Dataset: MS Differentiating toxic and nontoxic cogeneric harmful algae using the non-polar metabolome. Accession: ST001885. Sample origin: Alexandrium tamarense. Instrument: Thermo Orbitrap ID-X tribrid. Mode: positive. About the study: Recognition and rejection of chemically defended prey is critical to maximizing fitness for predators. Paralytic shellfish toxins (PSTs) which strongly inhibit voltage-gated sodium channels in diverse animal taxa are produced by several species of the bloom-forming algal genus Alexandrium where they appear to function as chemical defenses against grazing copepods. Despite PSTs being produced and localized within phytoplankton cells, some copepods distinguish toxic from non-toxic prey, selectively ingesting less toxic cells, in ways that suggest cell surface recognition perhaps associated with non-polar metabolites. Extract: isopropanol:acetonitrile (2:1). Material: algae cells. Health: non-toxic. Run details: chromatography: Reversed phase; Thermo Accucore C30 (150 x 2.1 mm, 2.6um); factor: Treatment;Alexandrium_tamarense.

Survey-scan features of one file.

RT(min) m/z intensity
7.20 865.690 4.6e5
7.20 1419.137 3.5e5
7.20 1069.351 3.3e5
7.21 1229.346 2.2e6
7.21 969.694 2.2e6
7.21 1048.833 1.4e6
7.21 992.770 1.1e6
7.21 1243.361 5.5e5
7.21 1445.154 3.6e5
7.21 1026.755 3.4e5
7.22 1042.786 1.8e6
7.23 1084.833 2.9e6
7.23 1098.849 2.1e6
7.23 912.765 1.4e6
7.23 926.723 1.2e6
7.23 774.661 6.2e5
7.23 992.849 4.9e5
7.23 880.739 4.8e5
7.23 721.578 4.2e5
7.24 866.723 3.2e6
7.24 1501.967 1.9e6
7.24 859.621 4.6e5
7.24 1002.755 4.5e5
7.24 1683.350 1.1e6
7.24 1660.354 4.9e5
7.24 1860.416 4.5e5
7.24 1712.304 3.4e5
7.25 800.716 3.2e6
7.25 1733.366 1.7e6
7.25 886.750 9.7e5
7.25 894.754 9.3e5
7.25 1738.321 7.5e5
7.25 1713.309 7.4e5
7.25 1764.337 5.9e5
7.25 1688.306 5.6e5
7.25 882.719 4.2e5
7.26 900.708 2.2e6
7.26 1707.350 1.3e6
7.26 1759.381 1.0e6
7.26 744.654 5.8e5
7.26 961.650 4.2e5
7.26 935.635 4.1e5
7.27 938.781 2.3e6
7.27 860.734 2.0e6
7.27 836.734 1.5e6
7.27 904.739 9.0e5
7.27 1786.401 8.3e5
7.27 909.637 5.6e5
7.27 820.703 4.6e5
7.27 883.622 4.4e5
7.27 775.665 4.0e5
7.28 856.739 2.3e6
7.28 762.661 1.9e6
7.28 930.812 7.2e5
7.28 906.812 6.4e5
7.28 944.828 5.1e5
7.28 929.616 3.3e5
7.29 968.770 2.4e6
7.29 870.755 1.0e6
7.29 918.755 9.8e5
7.29 791.616 8.0e5
7.29 1863.440 7.3e5
7.29 1811.412 7.2e5
7.29 1861.426 7.0e5
7.29 1835.413 5.9e5
7.29 882.755 5.6e5
7.29 833.743 5.2e5
7.29 1840.368 3.7e5
7.30 910.750 1.3e6
7.30 173.448 1.0e6
7.30 1913.459 1.0e6
7.30 1963.475 9.5e5
7.30 1011.684 6.2e5
7.30 864.765 5.3e5
7.30 1918.414 5.1e5
7.30 1064.701 4.8e5
7.30 737.608 4.3e5
7.31 1110.848 2.4e6
7.31 173.449 8.8e5
7.31 1046.817 8.7e5
7.31 996.801 7.4e5
7.31 980.828 6.3e5
7.31 888.765 4.8e5
7.31 1970.437 4.6e5
7.31 994.843 4.2e5
7.31 738.612 3.5e5
7.31 1142.368 3.3e5
7.32 1045.726 2.4e6
7.32 824.713 2.1e6
7.32 1124.864 2.1e6
7.32 838.729 1.7e6
7.32 1068.802 1.4e6
7.32 978.755 7.9e5
7.32 952.739 7.8e5
7.32 754.635 7.5e5
7.32 810.697 6.1e5
7.32 493.408 6.0e5
7.32 1006.843 5.5e5
7.32 1032.802 5.4e5
7.32 896.771 5.1e5
7.32 1968.431 4.4e5
7.32 1143.368 3.9e5
7.32 448.327 3.9e5
7.32 844.709 3.7e5
7.32 740.619 3.3e5
7.33 1303.364 2.1e6
7.33 1402.968 1.1e6
7.33 1318.381 6.4e5
7.33 1838.431 5.3e5
7.33 1304.386 5.0e5
7.33 962.781 3.2e5
7.34 800.676 7.6e5
7.34 1347.433 5.8e5
7.34 1317.380 4.9e5
7.34 1330.381 4.6e5
7.34 1238.881 4.1e5
7.35 998.817 2.6e6
7.35 838.750 1.2e6
7.35 826.692 9.0e5
7.35 1018.828 7.4e5
7.35 906.755 3.9e5
7.35 919.679 3.5e6
7.35 892.739 1.9e6
7.35 876.708 1.7e6
7.35 770.666 1.4e6
7.35 1327.063 1.0e6
7.35 715.545 8.4e5
7.35 843.706 5.3e5
7.35 920.770 4.9e5
7.35 1442.046 4.2e5
7.35 970.786 3.3e5
7.36 1510.153 1.0e6
7.37 819.647 5.8e5
7.38 793.632 3.1e6
7.38 942.755 1.4e6
7.38 1473.184 1.2e6
7.38 1447.168 5.6e5
7.38 413.266 4.9e5
7.38 1712.385 3.3e5
7.38 844.739 3.3e5
7.39 872.770 3.3e6
7.39 1066.786 3.0e6
7.39 884.771 1.1e6
7.39 898.786 6.3e5
7.40 978.755 1.9e6
7.40 1104.823 4.5e5
7.40 1668.333 4.3e5
7.40 883.759 3.8e5
7.40 1666.321 3.5e5
7.40 1431.137 3.3e5
7.41 1043.789 2.5e6
7.41 1644.124 9.1e5
7.41 1718.352 7.9e5
7.41 911.653 7.5e5
7.41 897.774 6.9e5
7.41 963.666 4.9e5
7.41 1661.367 3.5e5
7.41 861.637 3.4e5
7.42 867.718 2.8e6
7.42 1713.397 2.5e6
7.42 863.753 7.9e5
7.42 862.750 7.7e5
7.42 933.774 6.2e5
7.42 1537.171 5.8e5
7.43 1737.398 1.9e6
7.43 1768.368 1.5e6
7.43 1743.357 8.5e5
7.43 1687.382 6.4e5
7.43 1742.353 4.4e5
7.44 1788.416 3.2e6
7.44 946.786 2.5e6
7.44 896.770 1.4e6
7.44 1487.200 1.4e6
7.44 1216.387 1.0e6
7.44 1377.383 9.9e5
7.44 776.677 9.9e5
7.44 1818.383 9.0e5
7.44 931.750 7.2e5
7.44 1792.369 6.3e5
7.44 912.656 5.9e5
7.44 1761.398 5.7e5
7.45 852.708 2.4e6
7.45 919.679 2.0e6
7.45 1787.413 1.8e6
7.45 1863.444 1.4e6
7.45 1378.384 1.4e6
7.45 1837.428 1.4e6
7.45 173.448 1.3e6
7.45 929.743 1.1e6
7.45 932.771 9.0e5
7.45 545.457 8.6e5
7.45 938.781 7.8e5
7.45 595.472 5.8e5
7.45 1869.404 5.1e5
7.45 1851.259 3.4e5
7.46 826.692 2.3e6
7.46 1036.833 2.0e6
7.46 972.802 2.0e6
7.46 997.805 1.5e6
7.46 1050.849 1.5e6
